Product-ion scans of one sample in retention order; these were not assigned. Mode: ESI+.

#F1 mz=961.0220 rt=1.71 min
{"MZ": [272.9541, 375.9327, 549.4661, 628.0557, 635.8045, 677.1343, 678.4192, 706.9036, 762.4063, 763.3407, 785.5527, 814.4144, 834.8204, 862.2849, 923.0157, 940.9798, 957.9309, 957.9845], "intensity": [64, 100, 84, 68, 93, 55, 48, 57, 50, 55, 73, 95, 48, 66, 54, 64, 62, 48]}

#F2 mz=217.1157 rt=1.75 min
{"MZ": [147.0029, 168.9188, 215.0893], "intensity": [100, 49, 81]}

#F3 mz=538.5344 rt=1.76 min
{"MZ": [172.8677, 211.0443, 313.9273, 387.0719, 446.8645, 466.1367, 480.4838, 485.1449, 495.8722, 498.2591, 498.4767, 500.9902, 509.9971, 510.2707, 526.5178], "intensity": [35, 30, 38, 37, 30, 20, 100, 5, 35, 25, 36, 35, 42, 33, 25]}

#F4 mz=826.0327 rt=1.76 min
{"MZ": [245.8891, 263.8939, 287.8276, 292.7574, 355.9039, 357.9001, 400.9958, 427.9044, 430.8528, 472.9022, 497.0605, 507.0930, 507.9038, 528.7576, 561.9155, 582.8965, 693.9510, 721.0845], "intensity": [70, 96, 76, 82, 80, 82, 66, 68, 82, 84, 66, 82, 76, 66, 72, 84, 90, 100]}

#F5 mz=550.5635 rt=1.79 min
{"MZ": [113.9660, 115.9583, 321.9355, 339.9477, 344.8192, 367.7439, 371.4433, 458.0178, 507.9763, 508.9851, 509.1116, 517.9941, 526.9900, 527.9999, 529.4921, 538.4990, 539.0112, 539.5095], "intensity": [33, 19, 18, 23, 18, 17, 21, 17, 27, 18, 23, 27, 100, 51, 22, 22, 33, 30]}

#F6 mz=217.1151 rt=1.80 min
{"MZ": [144.1410, 145.0863, 158.9225, 159.0655, 160.9660, 177.9357, 178.9990, 194.0109, 199.9260, 215.0497, 215.0876, 215.2015], "intensity": [100, 85, 60, 47, 47, 67, 68, 70, 97, 22, 53, 40]}

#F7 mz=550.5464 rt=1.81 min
{"MZ": [115.9604, 116.9660, 119.9614, 131.9738, 305.9538, 355.0298, 397.8261, 423.4990, 473.3567, 508.9769, 517.9901, 526.9890, 527.4943, 528.0029, 538.4949, 538.9976, 540.5058, 543.5159], "intensity": [98, 36, 41, 46, 43, 41, 55, 42, 39, 46, 41, 93, 100, 60, 45, 36, 44, 55]}

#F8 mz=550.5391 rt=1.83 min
{"MZ": [115.9590, 261.0152, 287.9932, 312.9656, 423.4418, 456.5414, 460.1329, 509.9789, 517.9913, 524.0097, 526.0114, 526.9926, 527.4990, 530.0171, 538.4781, 539.0010, 539.5013, 540.0053], "intensity": [33, 39, 33, 33, 52, 46, 35, 43, 38, 63, 39, 100, 50, 35, 43, 38, 69, 47]}

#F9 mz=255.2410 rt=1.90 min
{"MZ": [86.9297, 126.0903, 129.8972, 133.0872, 143.1060, 145.1246, 153.1705, 178.9085, 187.9964, 199.0968, 211.1281, 213.9800, 215.9173, 225.1308, 231.9476, 234.9973, 237.1835, 249.9310], "intensity": [82, 65, 65, 100, 66, 68, 71, 85, 71, 66, 77, 85, 63, 61, 73, 82, 65, 63]}

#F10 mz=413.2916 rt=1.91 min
{"MZ": [136.0883, 223.0872, 237.0579, 240.0361, 242.9368, 247.0200, 248.9033, 302.8775, 322.2070, 345.2627, 346.0471, 352.9443, 353.1911, 362.9475, 371.1864, 372.2031, 388.2905, 411.3181], "intensity": [81, 87, 60, 94, 81, 71, 98, 96, 98, 73, 56, 77, 79, 100, 75, 54, 58, 81]}

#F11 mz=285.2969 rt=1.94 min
{"MZ": [97.0647, 112.0305, 112.9147, 131.0040, 144.1051, 159.1533, 192.9811, 205.1994, 245.0103, 253.1818, 258.9486, 258.9998, 267.1690, 267.2405, 268.2695, 283.1559, 283.2343, 283.2778], "intensity": [47, 62, 43, 45, 43, 43, 49, 41, 45, 43, 46, 45, 46, 53, 41, 100, 52, 51]}

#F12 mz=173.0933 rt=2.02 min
{"MZ": [131.9372, 132.0047, 142.9822, 154.9488, 154.9661, 155.1148, 156.9677, 171.0644], "intensity": [72, 67, 32, 46, 82, 89, 100, 53]}

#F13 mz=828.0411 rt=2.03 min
{"MZ": [244.9756, 403.2223, 405.1947, 406.9872, 498.0990, 630.8905, 640.5949, 647.8739, 663.7422, 692.3912, 693.9158, 714.5211, 774.0546, 778.4457, 793.6714, 799.9572, 806.8273, 825.9718], "intensity": [25, 19, 21, 21, 19, 20, 19, 21, 23, 19, 17, 18, 19, 22, 25, 25, 19, 100]}

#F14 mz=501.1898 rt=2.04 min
{"MZ": [154.0459, 202.9677, 245.0036, 247.7868, 282.8893, 309.0033, 322.0211, 325.9791, 352.8843, 368.1444, 421.2411, 423.8018, 430.2249, 431.2740, 432.2539, 441.3042, 463.0824, 480.8325], "intensity": [73, 90, 100, 52, 100, 81, 75, 83, 90, 65, 37, 90, 50, 65, 54, 83, 58, 75]}

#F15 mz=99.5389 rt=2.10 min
{"MZ": [98.5149], "intensity": [100]}

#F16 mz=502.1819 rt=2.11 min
{"MZ": [166.0498, 175.8367, 229.9183, 246.9792, 256.3197, 284.1525, 285.1060, 285.1866, 285.2706, 298.7667, 305.2021, 333.1899, 383.2483, 413.2578, 415.0477, 415.2708, 483.7824, 500.3487], "intensity": [75, 8, 57, 92, 10, 51, 48, 10, 30, 60, 68, 100, 60, 65, 73, 71, 30, 44]}

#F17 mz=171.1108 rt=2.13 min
{"MZ": [103.0535, 110.9797, 118.9065, 122.8886, 125.0671, 125.9651, 126.0343, 127.0753, 130.9639, 137.0626, 141.0571, 148.0179, 151.0792, 151.9611, 152.9562, 153.0891, 165.0896, 169.0519], "intensity": [31, 39, 31, 39, 44, 43, 37, 32, 32, 55, 37, 32, 44, 43, 33, 26, 36, 100]}

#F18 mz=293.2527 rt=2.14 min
{"MZ": [102.0922, 123.0497, 135.0803, 138.9703, 139.0402, 140.1080, 142.1197, 153.0522, 160.1351, 179.0761, 209.9816, 215.0670, 235.0490, 252.9823, 259.9197, 269.8786, 273.2177, 291.0868], "intensity": [49, 45, 38, 55, 50, 37, 44, 39, 57, 56, 39, 41, 41, 38, 48, 44, 100, 95]}

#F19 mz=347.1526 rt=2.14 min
{"MZ": [125.0577, 127.0394, 128.0642, 139.0407, 153.0557, 185.0123, 185.0833, 186.0857, 187.0887, 194.0163, 195.0321, 205.0682, 223.1287, 239.2411, 251.0899, 257.2541, 306.8452, 345.0876], "intensity": [37, 31, 35, 50, 78, 37, 100, 34, 31, 41, 30, 40, 43, 44, 45, 46, 36, 35]}

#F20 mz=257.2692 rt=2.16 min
{"MZ": [100.9673, 146.1692, 153.0177, 170.8640, 185.0637, 185.9202, 185.9853, 187.9226, 194.9793, 196.1871, 202.0473, 202.1916, 215.0553, 220.9995, 233.0154, 236.9290, 242.7226, 254.9897], "intensity": [61, 8, 75, 53, 14, 71, 68, 59, 63, 31, 100, 75, 54, 68, 63, 76, 75, 42]}

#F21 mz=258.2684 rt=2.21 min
{"MZ": [101.0992, 103.0777, 130.0876, 149.1360, 166.9947, 170.0559, 177.1108, 185.9227, 198.1149, 204.0207, 208.1371, 216.9093, 217.0794, 219.1071, 240.0511, 241.1686, 247.0760, 255.9469], "intensity": [74, 55, 67, 62, 72, 72, 91, 90, 67, 100, 76, 53, 57, 86, 74, 69, 81, 71]}

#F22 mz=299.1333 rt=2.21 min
{"MZ": [97.9724, 110.1030, 180.0840, 204.0406, 218.9039, 238.8902, 239.0286, 240.0327, 251.9260, 255.0944, 257.2428, 258.2563, 259.0659, 259.2590, 261.0339, 267.1263, 273.1081, 275.0750], "intensity": [56, 34, 56, 39, 44, 40, 53, 49, 45, 59, 100, 58, 38, 48, 37, 34, 44, 38]}

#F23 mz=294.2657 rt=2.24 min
{"MZ": [100.9672, 102.0961, 115.0028, 115.0434, 115.0924, 160.1352, 161.1350, 165.0307, 178.9801, 192.9312, 236.8094, 236.9595, 254.1545, 254.8434, 256.9029, 264.0714, 267.0483, 273.9672], "intensity": [22, 31, 22, 22, 31, 100, 23, 26, 22, 27, 31, 24, 27, 23, 23, 26, 28, 24]}

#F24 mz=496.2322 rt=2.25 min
{"MZ": [125.0621, 135.0386, 185.0819, 209.0799, 259.0636, 294.9948, 295.1931, 317.1285, 330.1382, 347.1358, 348.1265, 348.9698, 431.7408, 435.1048, 447.9289, 466.1576, 468.0285, 486.4909], "intensity": [34, 28, 100, 34, 32, 30, 27, 25, 28, 49, 38, 30, 32, 34, 28, 30, 28, 29]}

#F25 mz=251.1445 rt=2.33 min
{"MZ": [115.9842, 116.9614, 133.9722, 138.9325, 192.9780, 193.9910, 196.9289, 197.0826, 204.9966, 211.9757, 217.1261, 229.8545, 232.0713, 242.9020], "intensity": [82, 64, 96, 56, 60, 76, 46, 98, 74, 60, 42, 26, 100, 90]}

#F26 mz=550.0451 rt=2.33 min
{"MZ": [238.9607, 304.0173, 344.8516, 393.8540, 464.8647, 467.9590, 508.1051, 508.9981, 509.4831, 509.9998, 517.0074, 517.9822, 518.9957, 526.9887, 527.4851, 527.9877, 529.4985, 538.5022], "intensity": [22, 17, 17, 17, 18, 18, 17, 21, 20, 17, 17, 19, 17, 100, 32, 21, 62, 77]}

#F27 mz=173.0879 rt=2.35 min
{"MZ": [115.0624, 116.9722, 119.0279, 126.9585, 130.9718, 131.9689, 133.9491, 139.0052, 139.0921, 150.0144, 152.9658, 153.0544, 154.9708, 157.9502, 158.0060, 161.8100, 164.9998, 171.0979], "intensity": [19, 58, 96, 85, 60, 64, 87, 62, 19, 43, 100, 96, 79, 25, 92, 70, 45, 74]}

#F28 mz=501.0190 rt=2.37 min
{"MZ": [189.0506, 219.9738, 254.8209, 289.1078, 297.1276, 312.9013, 406.8940, 426.0160, 427.0846, 439.0607, 452.2217, 456.0086, 457.4333, 461.2377, 463.2100, 479.9374, 480.9581, 481.4601], "intensity": [69, 81, 73, 63, 69, 90, 69, 100, 69, 87, 54, 67, 54, 77, 63, 88, 85, 81]}

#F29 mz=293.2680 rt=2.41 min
{"MZ": [98.0965, 121.0993, 124.1113, 134.9968, 139.0381, 140.0395, 142.0009, 152.1372, 160.1323, 160.1537, 161.1374, 185.9036, 232.9695, 252.9692, 253.8816, 274.2173, 290.2292, 291.0889], "intensity": [51, 37, 42, 43, 83, 38, 46, 43, 100, 54, 61, 49, 50, 46, 44, 39, 56, 50]}

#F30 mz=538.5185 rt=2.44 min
{"MZ": [150.0703, 164.2034, 181.0546, 197.1162, 297.0558, 318.9818, 329.0470, 411.9395, 438.2941, 468.9628, 494.0826, 494.8348, 494.9410, 498.4846, 509.9963, 518.1893, 518.5154, 519.0231], "intensity": [47, 59, 100, 54, 44, 42, 46, 41, 43, 50, 41, 49, 44, 76, 41, 67, 44, 51]}

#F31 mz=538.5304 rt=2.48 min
{"MZ": [267.2272, 328.9714, 341.9645, 343.1062, 348.1496, 351.1068, 377.8327, 438.2402, 470.2395, 473.8714, 498.4983, 498.9872, 500.9984, 507.5047, 509.9995, 518.0084, 519.0002, 527.4947], "intensity": [38, 47, 47, 43, 50, 55, 39, 51, 38, 64, 80, 42, 100, 40, 76, 42, 47, 51]}

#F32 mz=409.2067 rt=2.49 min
{"MZ": [139.1485, 174.9958, 220.8988, 272.0404, 277.8179, 290.0834, 299.9061, 318.9286, 318.9784, 341.2509, 346.2021, 366.2490, 366.9767, 369.1375, 371.0325, 390.0884, 399.4545, 407.1924], "intensity": [77, 87, 91, 64, 66, 70, 68, 62, 100, 66, 68, 72, 68, 64, 75, 81, 62, 64]}

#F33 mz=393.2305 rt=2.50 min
{"MZ": [149.0230, 183.0227, 216.7863, 279.1063, 307.1205, 310.1375, 311.1640, 312.9052, 317.8314, 328.0408, 334.8809, 347.1863, 350.1827, 358.8679, 371.2281, 375.1600, 377.1754, 391.2837], "intensity": [48, 48, 38, 40, 72, 59, 100, 45, 49, 39, 48, 47, 57, 60, 54, 45, 45, 47]}

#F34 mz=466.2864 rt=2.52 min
{"MZ": [126.9921, 139.0358, 180.9555, 247.0383, 284.1622, 293.1621, 338.1881, 347.1467, 382.1555, 397.2301, 399.0407, 409.9466, 417.0970, 425.2280, 438.6982, 443.2214, 448.8893, 464.6804], "intensity": [76, 69, 80, 93, 74, 100, 78, 70, 96, 78, 72, 72, 81, 78, 76, 81, 91, 78]}

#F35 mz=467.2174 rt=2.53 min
{"MZ": [150.1265, 169.9519, 239.0683, 257.8763, 283.1465, 290.3509, 292.9814, 302.9668, 351.4085, 357.1993, 358.2005, 378.1418, 398.2419, 403.2214, 405.3460, 409.2939, 425.8681, 429.2175], "intensity": [39, 60, 65, 56, 42, 100, 100, 47, 53, 55, 65, 45, 48, 69, 68, 65, 45, 68]}

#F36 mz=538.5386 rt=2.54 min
{"MZ": [115.0248, 181.0535, 272.7068, 287.0981, 290.9582, 313.2041, 319.0580, 353.3061, 441.9425, 491.0789, 498.4853, 499.1466, 500.9844, 507.4906, 510.0027, 510.5301, 512.8754, 518.9910], "intensity": [59, 39, 42, 48, 53, 56, 41, 40, 54, 47, 59, 53, 44, 66, 100, 56, 41, 71]}

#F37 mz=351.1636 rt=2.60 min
{"MZ": [107.0486, 120.0830, 127.0054, 140.9734, 148.0514, 168.0555, 190.9238, 200.1673, 202.8764, 219.1715, 222.9854, 258.0647, 260.8887, 270.0087, 279.0891, 304.9059, 329.1837], "intensity": [81, 43, 88, 57, 48, 78, 41, 91, 22, 64, 72, 100, 59, 69, 78, 83, 65]}

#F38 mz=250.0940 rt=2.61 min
{"MZ": [98.9774, 103.0512, 114.9598, 120.1070, 124.0469, 154.9855, 170.0192, 171.0014, 184.0575, 193.0828, 203.0380, 203.0692, 206.1091, 209.9407, 222.0088, 237.1306, 245.9663, 248.0273], "intensity": [78, 85, 92, 62, 60, 100, 85, 72, 83, 60, 82, 88, 85, 72, 68, 78, 63, 67]}

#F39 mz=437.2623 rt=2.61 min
{"MZ": [163.0424, 239.0989, 243.1189, 269.0841, 303.9684, 305.0657, 311.1610, 331.2159, 349.1252, 351.1359, 360.9741, 378.0370, 379.9662, 385.1233, 394.2210, 397.0868, 397.2137, 414.2807], "intensity": [81, 81, 91, 72, 77, 79, 74, 60, 100, 62, 87, 89, 72, 74, 85, 89, 85, 66]}

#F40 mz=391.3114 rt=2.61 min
{"MZ": [149.0243, 150.0362, 167.0303, 170.9754, 180.0836, 220.0769, 240.0383, 245.8789, 249.9993, 250.0749, 279.1711, 299.9812, 311.1154, 325.1379, 342.8106, 347.1721, 369.8291, 370.8861], "intensity": [100, 57, 44, 45, 43, 42, 44, 40, 67, 64, 45, 37, 40, 41, 38, 40, 42, 46]}

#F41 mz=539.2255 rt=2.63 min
{"MZ": [134.9873, 182.9926, 210.8584, 241.9504, 281.1305, 309.7583, 320.7641, 321.9199, 375.0402, 402.0069, 442.4859, 443.2271, 451.0200, 480.4687, 480.9705, 489.4869, 498.4959, 507.4930], "intensity": [63, 47, 42, 48, 42, 41, 44, 58, 55, 42, 49, 45, 52, 66, 47, 92, 100, 63]}

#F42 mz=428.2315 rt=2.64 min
{"MZ": [154.1047, 162.9889, 184.0817, 195.0037, 246.0723, 251.1773, 279.1056, 296.7705, 334.8253, 354.1626, 358.3657, 364.0349, 389.8197, 405.7301, 410.9698, 425.2558, 425.2845, 425.7812], "intensity": [69, 61, 62, 49, 52, 46, 42, 42, 70, 46, 83, 61, 46, 100, 63, 56, 66, 45]}

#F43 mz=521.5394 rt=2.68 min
{"MZ": [263.1396, 271.3339, 277.1072, 281.1500, 297.1403, 337.0605, 349.0127, 353.3909, 357.1605, 359.1452, 425.0785, 434.1609, 442.1879, 457.2743, 498.5116, 498.9803, 507.4888, 510.0017], "intensity": [71, 78, 78, 98, 69, 76, 81, 100, 95, 75, 88, 97, 80, 78, 85, 97, 71, 81]}

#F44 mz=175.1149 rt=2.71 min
{"MZ": [102.0574, 110.9603, 113.9610, 116.9782, 128.9546, 129.0992, 141.0226, 146.9610, 155.0148, 156.0820, 157.0870, 158.0071, 158.1167, 158.9641, 160.0096, 167.1559, 172.9818, 173.0759], "intensity": [50, 32, 32, 36, 31, 41, 55, 31, 48, 30, 100, 39, 40, 38, 31, 36, 33, 41]}

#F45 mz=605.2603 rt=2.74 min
{"MZ": [98.9772, 123.0403, 159.9518, 221.0576, 248.9773, 289.0393, 328.9700, 355.1103, 357.2284, 397.1217, 410.5055, 430.1114, 444.1138, 446.0842, 470.0564, 526.5104, 534.4441, 548.5209], "intensity": [81, 78, 84, 76, 88, 83, 81, 91, 76, 78, 97, 93, 74, 72, 79, 93, 100, 74]}

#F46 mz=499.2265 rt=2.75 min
{"MZ": [125.0616, 169.0550, 181.0566, 191.1599, 192.1131, 199.0648, 267.1472, 272.0688, 313.0799, 320.1047, 330.0645, 330.8025, 405.1165, 413.0778, 434.1239, 451.0659, 460.2411, 461.3218], "intensity": [69, 83, 100, 63, 80, 72, 74, 63, 72, 78, 67, 59, 65, 81, 89, 59, 67, 83]}

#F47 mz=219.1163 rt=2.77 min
{"MZ": [106.9763, 111.9919, 115.0556, 129.0745, 137.1412, 144.0638, 148.9945, 158.0748, 159.0825, 160.0852, 176.0074, 183.0327, 185.1089, 185.9464, 189.0903, 194.9700, 201.0886, 217.1065], "intensity": [36, 48, 55, 38, 64, 52, 35, 37, 52, 36, 55, 51, 56, 57, 71, 61, 62, 100]}

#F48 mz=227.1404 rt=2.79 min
{"MZ": [113.9675, 127.1150, 127.1397, 128.9637, 141.9595, 142.9671, 147.0962, 153.0957, 163.1437, 163.9477, 184.9627, 185.9165, 186.9532, 186.9926, 193.9017, 209.1596, 210.1508, 211.0460], "intensity": [43, 40, 26, 51, 23, 44, 37, 36, 36, 51, 64, 36, 100, 45, 46, 46, 47, 37]}

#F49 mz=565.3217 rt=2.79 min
{"MZ": [90.0137, 130.0394, 131.0010, 181.0503, 185.0818, 293.0929, 294.0919, 343.0974, 357.1757, 365.1017, 416.1978, 431.2222, 431.4867, 459.2767, 507.4980, 509.9966, 560.5499, 563.1414], "intensity": [40, 45, 46, 44, 36, 34, 37, 40, 31, 36, 34, 29, 34, 44, 36, 49, 40, 100]}

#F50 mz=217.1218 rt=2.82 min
{"MZ": [131.0853, 131.9731, 156.0820, 157.0631, 165.0121, 166.1746, 173.0551, 173.0794, 174.0645, 174.9424, 174.9898, 181.0512, 188.9542, 193.0022, 196.9227, 206.7662, 215.0912], "intensity": [31, 22, 61, 38, 36, 40, 56, 100, 31, 33, 29, 44, 28, 48, 49, 17, 47]}

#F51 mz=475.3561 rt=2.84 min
{"MZ": [129.9713, 166.9939, 195.0367, 198.7925, 201.9841, 251.1170, 259.0913, 279.1317, 360.9502, 388.9120, 402.1419, 413.2671, 415.0821, 431.0155, 431.1105, 436.3864, 436.4529, 457.3261], "intensity": [56, 55, 59, 53, 57, 51, 52, 65, 63, 47, 56, 100, 45, 52, 49, 61, 52, 52]}

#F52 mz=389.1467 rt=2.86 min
{"MZ": [122.0335, 130.9827, 149.0270, 150.0285, 165.0912, 195.8685, 221.1285, 262.8782, 273.9131, 293.0110, 294.9832, 295.2054, 321.0166, 340.9443, 341.1060, 354.3867, 359.1263, 380.3416], "intensity": [67, 94, 98, 86, 73, 75, 76, 71, 67, 75, 78, 94, 75, 88, 69, 100, 76, 88]}

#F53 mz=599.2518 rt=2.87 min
{"MZ": [137.0619, 181.0511, 186.0250, 195.0700, 201.0518, 203.0658, 205.0489, 213.0599, 257.0134, 290.9538, 298.9508, 320.1081, 347.1304, 411.0093, 454.1307, 527.1632, 561.7328, 597.1863], "intensity": [84, 84, 79, 76, 60, 58, 100, 67, 60, 55, 57, 64, 55, 61, 79, 70, 82, 69]}

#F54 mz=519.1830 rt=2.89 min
{"MZ": [145.0590, 248.9991, 274.9186, 321.1342, 331.0195, 390.0350, 391.0615, 417.6848, 429.4757, 442.4934, 480.4873, 489.7728, 489.9886, 498.4872, 504.1099, 504.7400, 507.5067, 516.6526], "intensity": [35, 40, 39, 36, 34, 37, 40, 42, 48, 40, 100, 37, 40, 56, 36, 38, 48, 34]}

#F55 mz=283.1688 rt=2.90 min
{"MZ": [123.0402, 181.0513, 192.0137, 218.0382, 220.8889, 229.2205, 237.0166, 243.0593, 244.2397, 245.0085, 253.0505, 265.1448, 265.2534, 266.2509, 269.1323, 270.0579, 281.0918, 281.1340], "intensity": [56, 75, 64, 88, 60, 50, 65, 62, 56, 56, 68, 51, 100, 64, 58, 74, 69, 51]}

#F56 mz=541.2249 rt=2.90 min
{"MZ": [93.0329, 181.0490, 211.0170, 241.0717, 282.8242, 327.0920, 343.1170, 413.9395, 423.9879, 480.4793, 480.9913, 489.4821, 498.4991, 498.9670, 500.8980, 504.1367, 507.4978, 530.2563], "intensity": [28, 100, 36, 27, 29, 31, 36, 28, 33, 55, 32, 44, 41, 34, 32, 34, 55, 30]}

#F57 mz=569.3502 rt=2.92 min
{"MZ": [114.9446, 133.0543, 181.0549, 191.1434, 194.0403, 206.0543, 265.1546, 283.1490, 321.9301, 341.1612, 437.0269, 446.1555, 487.0858, 522.6635, 526.4874, 527.0081, 527.4833, 536.9910], "intensity": [59, 66, 79, 59, 64, 64, 69, 64, 84, 61, 69, 60, 100, 63, 67, 67, 83, 73]}

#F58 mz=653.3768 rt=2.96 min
{"MZ": [147.0454, 151.0355, 171.9051, 180.0751, 182.0539, 349.1057, 465.8804, 509.9574, 515.7664, 518.0013, 533.1334, 545.5604, 563.9376, 576.2100, 591.4230, 594.8980, 601.2001, 608.1585], "intensity": [79, 78, 59, 90, 79, 86, 60, 100, 90, 90, 60, 64, 72, 62, 84, 90, 100, 74]}

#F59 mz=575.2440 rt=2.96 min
{"MZ": [121.0923, 178.9633, 195.1200, 231.0923, 253.0980, 256.2323, 285.1279, 342.0180, 357.0326, 445.1387, 468.9824, 476.0201, 513.0674, 540.2791, 543.4893, 561.5159, 573.2661, 573.3284], "intensity": [80, 83, 70, 70, 83, 76, 94, 80, 100, 85, 93, 72, 91, 72, 70, 81, 72, 69]}

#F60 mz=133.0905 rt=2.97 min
{"MZ": [100.0172, 101.0147, 113.9643, 113.9802, 114.9638, 114.9937, 115.0854], "intensity": [71, 60, 100, 69, 30, 22, 53]}

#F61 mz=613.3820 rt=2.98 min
{"MZ": [209.0846, 211.0921, 250.9529, 284.7919, 300.1045, 310.1955, 310.9951, 345.0682, 403.0440, 513.1934, 518.9391, 523.5551, 527.0533, 533.1976, 551.1147, 567.0370, 570.6223, 593.3796], "intensity": [73, 96, 73, 92, 71, 73, 82, 92, 69, 82, 80, 86, 78, 71, 86, 73, 86, 100]}

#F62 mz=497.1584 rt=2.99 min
{"MZ": [167.0684, 172.0695, 181.0472, 182.0534, 196.0968, 199.0624, 239.0305, 297.0716, 314.0945, 324.9504, 343.0998, 344.1020, 347.1133, 396.9904, 426.1417, 451.0513, 464.0051, 487.4808], "intensity": [19, 20, 100, 20, 19, 52, 24, 22, 19, 19, 57, 28, 19, 19, 19, 29, 23, 30]}

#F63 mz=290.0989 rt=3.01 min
{"MZ": [140.1053, 145.0494, 145.8197, 160.1319, 174.0145, 174.9855, 186.9625, 187.0659, 189.0909, 196.7914, 197.0259, 202.8674, 244.1557, 248.0517, 273.2269, 282.0967, 287.9879, 288.1872], "intensity": [50, 50, 39, 100, 50, 49, 45, 52, 51, 58, 47, 42, 54, 47, 83, 88, 39, 38]}

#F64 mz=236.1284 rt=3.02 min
{"MZ": [103.0469, 131.0009, 133.0978, 159.0670, 177.0437, 189.0581, 192.9579, 192.9800, 196.9812, 206.0228, 207.0466, 219.0972], "intensity": [43, 51, 29, 100, 27, 43, 37, 45, 51, 18, 34, 34]}

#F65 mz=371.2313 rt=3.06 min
{"MZ": [119.0860, 127.0836, 133.1018, 137.0922, 147.1179, 150.1358, 179.0671, 191.1414, 209.1500, 249.8540, 260.9459, 295.3456, 302.0797, 310.0764, 312.1790, 323.8824, 332.2153, 348.3661], "intensity": [24, 28, 100, 24, 25, 25, 28, 64, 45, 26, 31, 39, 36, 25, 25, 39, 31, 30]}

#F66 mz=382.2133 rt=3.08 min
{"MZ": [177.0835, 229.0518, 248.8672, 252.1301, 259.8701, 260.0434, 289.1033, 293.0825, 295.2019, 313.1888, 319.0905, 325.0689, 339.0713, 341.0067, 343.9048, 371.1913, 371.6941, 380.1320], "intensity": [68, 70, 68, 98, 100, 75, 95, 82, 70, 65, 83, 68, 73, 90, 65, 95, 68, 65]}

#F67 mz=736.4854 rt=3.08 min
{"MZ": [193.1293, 235.0965, 242.8453, 369.2160, 376.9842, 407.2097, 407.2418, 451.9873, 525.2914, 579.1514, 584.1619, 588.8849, 597.0743, 615.4079, 695.1179, 714.7296, 718.2399, 734.2529], "intensity": [85, 73, 75, 79, 98, 94, 81, 77, 100, 94, 88, 75, 100, 71, 87, 96, 88, 73]}

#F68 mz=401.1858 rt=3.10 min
{"MZ": [131.0009, 173.0707, 187.0713, 202.0680, 207.1067, 217.0910, 231.0801, 247.0968, 272.0981, 277.0858, 304.0126, 307.0999, 346.1855, 351.1222, 356.1194, 383.1518, 384.3415, 389.1629], "intensity": [50, 50, 49, 74, 52, 68, 79, 86, 47, 54, 49, 49, 47, 51, 49, 100, 45, 45]}

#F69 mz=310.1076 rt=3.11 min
{"MZ": [97.0307, 121.0287, 135.0471, 161.0963, 167.0684, 180.9788, 187.0713, 222.9669, 239.0244, 246.0311, 257.0938, 265.0702, 266.7511, 280.0665, 283.1521, 289.0559, 291.0981, 308.1570], "intensity": [87, 78, 66, 67, 69, 66, 67, 83, 87, 91, 70, 75, 75, 80, 72, 84, 100, 72]}

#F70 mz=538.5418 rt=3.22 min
{"MZ": [181.0497, 237.2922, 298.8370, 306.1465, 339.1202, 343.0969, 354.3489, 359.0920, 401.0009, 413.8541, 439.2840, 480.4978, 489.4851, 496.1833, 498.4866, 499.3133, 510.0112, 519.0159], "intensity": [47, 40, 33, 35, 37, 33, 42, 32, 35, 38, 43, 82, 100, 38, 39, 36, 35, 42]}

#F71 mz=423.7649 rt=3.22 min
{"MZ": [176.0230, 185.0842, 208.0786, 225.1024, 239.2150, 261.1415, 265.0085, 274.9549, 298.0016, 306.0734, 338.1974, 355.1847, 375.1124, 398.1250, 406.1940, 415.2245, 421.2286, 421.2588], "intensity": [33, 39, 39, 39, 33, 42, 28, 43, 36, 39, 35, 40, 48, 32, 40, 100, 45, 44]}

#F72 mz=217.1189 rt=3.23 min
{"MZ": [106.0069, 113.9609, 133.0633, 135.0262, 155.1088, 169.1246, 176.9695, 191.0661, 198.9634, 215.0598, 215.1095], "intensity": [75, 44, 84, 68, 26, 100, 68, 70, 68, 72, 65]}

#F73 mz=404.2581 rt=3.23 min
{"MZ": [146.9874, 193.0185, 219.0382, 221.1401, 281.0897, 331.1133, 339.2155, 358.0972, 359.1788, 359.8353, 363.4493, 384.7315, 386.2162, 393.2196, 395.2260, 395.7224, 396.2268, 402.1773], "intensity": [30, 37, 29, 47, 25, 26, 28, 25, 28, 25, 29, 26, 28, 27, 100, 31, 30, 28]}

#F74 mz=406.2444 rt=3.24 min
{"MZ": [109.0276, 123.0489, 181.0472, 188.1042, 207.1353, 232.1218, 263.1523, 284.0166, 301.1049, 312.1155, 343.2076, 387.1414, 389.3709, 391.1399, 395.7327, 396.2254, 403.2437, 403.7313], "intensity": [48, 59, 46, 41, 48, 41, 49, 43, 50, 47, 43, 57, 44, 51, 47, 100, 69, 49]}

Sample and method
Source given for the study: Homo sapiens
Acquired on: maXis
Study: 3D molecular analysis of skin surface -man -Woman. MS/MS Data
